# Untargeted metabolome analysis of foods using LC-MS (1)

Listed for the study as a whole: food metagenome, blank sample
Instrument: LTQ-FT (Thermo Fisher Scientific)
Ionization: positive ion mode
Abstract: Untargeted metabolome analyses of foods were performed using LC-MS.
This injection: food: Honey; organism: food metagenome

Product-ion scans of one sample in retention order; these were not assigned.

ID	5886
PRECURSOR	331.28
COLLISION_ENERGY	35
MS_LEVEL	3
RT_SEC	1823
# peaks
[188.131,22]
[195.057,25]
[196.227,11]
[215.167,16]
[222.100,10]
[229.187,11]
[230.063,11]
[239.153,9]
[241.190,15]
[243.180,19]
[244.110,12]
[256.996,44]
[258.272,23]
[267.275,17]
[268.148,18]
[285.238,100]
[286.246,12]
[313.243,33]

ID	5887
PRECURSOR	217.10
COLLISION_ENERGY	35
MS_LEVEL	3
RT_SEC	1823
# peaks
[131.974,4]
[144.005,90]
[144.950,100]
[171.184,22]
[172.987,18]
[188.321,4]

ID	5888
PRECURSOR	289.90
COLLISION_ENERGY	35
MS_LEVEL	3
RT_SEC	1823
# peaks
[109.229,33]
[194.154,64]
[211.955,40]
[224.370,29]
[241.843,25]
[244.207,14]
[251.094,100]

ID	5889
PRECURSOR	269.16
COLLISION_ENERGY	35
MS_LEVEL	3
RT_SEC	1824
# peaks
[212.258,17]
[213.071,100]
[232.823,4]

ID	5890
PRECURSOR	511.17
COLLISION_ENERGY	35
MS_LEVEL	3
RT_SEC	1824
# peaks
[229.166,21]
[276.360,3]
[331.109,9]
[332.175,3]
[346.249,2]
[349.149,100]
[391.204,4]
[421.154,3]
[445.517,2]
[457.324,4]
[475.093,4]
[493.197,39]
[494.238,8]

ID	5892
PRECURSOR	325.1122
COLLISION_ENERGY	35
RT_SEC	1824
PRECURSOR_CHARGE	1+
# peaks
[127.002,3]
[144.881,7]
[162.914,7]
[247.011,3]
[253.041,9]
[268.157,16]
[269.126,12]
[270.988,24]
[288.831,100]
[307.120,16]

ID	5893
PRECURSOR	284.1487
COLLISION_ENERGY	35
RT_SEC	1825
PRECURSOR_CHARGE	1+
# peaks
[266.239,100]

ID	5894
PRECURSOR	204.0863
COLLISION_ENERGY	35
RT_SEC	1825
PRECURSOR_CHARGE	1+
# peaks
[83.941,3]
[95.876,17]
[113.986,63]
[125.933,25]
[126.982,5]
[138.017,30]
[143.954,13]
[144.993,5]
[150.076,10]
[155.995,23]
[162.038,2]
[168.011,100]
[185.991,42]

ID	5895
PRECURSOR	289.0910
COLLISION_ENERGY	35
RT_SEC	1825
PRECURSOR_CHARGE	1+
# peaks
[126.875,63]
[144.995,22]
[169.074,3]
[175.006,4]
[183.130,4]
[185.086,4]
[192.913,7]
[222.925,28]
[224.980,5]
[229.151,6]
[235.100,5]
[241.118,6]
[243.114,17]
[253.058,58]
[260.981,4]
[270.985,100]
[280.051,27]
[281.693,3]

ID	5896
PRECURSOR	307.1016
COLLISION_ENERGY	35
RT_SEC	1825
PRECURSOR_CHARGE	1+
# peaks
[107.984,2]
[145.034,26]
[152.912,3]
[180.950,4]
[201.207,3]
[205.013,3]
[219.102,5]
[226.842,4]
[233.015,2]
[235.022,5]
[241.025,5]
[243.060,17]
[253.307,3]
[260.917,19]
[270.952,37]
[282.026,5]
[289.090,100]
[297.887,15]

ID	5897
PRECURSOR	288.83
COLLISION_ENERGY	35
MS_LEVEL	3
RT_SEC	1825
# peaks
[84.928,15]
[126.893,27]
[140.700,9]
[144.361,11]
[158.881,12]
[169.045,24]
[170.719,13]
[199.121,34]
[228.971,27]
[231.021,23]
[253.134,43]
[258.963,5]
[261.129,18]
[271.096,100]

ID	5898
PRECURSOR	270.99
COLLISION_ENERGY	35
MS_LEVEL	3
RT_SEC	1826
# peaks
[96.999,16]
[98.744,12]
[108.931,13]
[123.191,12]
[127.076,36]
[131.105,64]
[165.016,16]
[167.005,8]
[184.904,11]
[193.131,60]
[205.056,30]
[207.133,37]
[211.035,9]
[220.190,13]
[235.134,80]
[241.100,68]
[253.141,100]
[254.323,11]
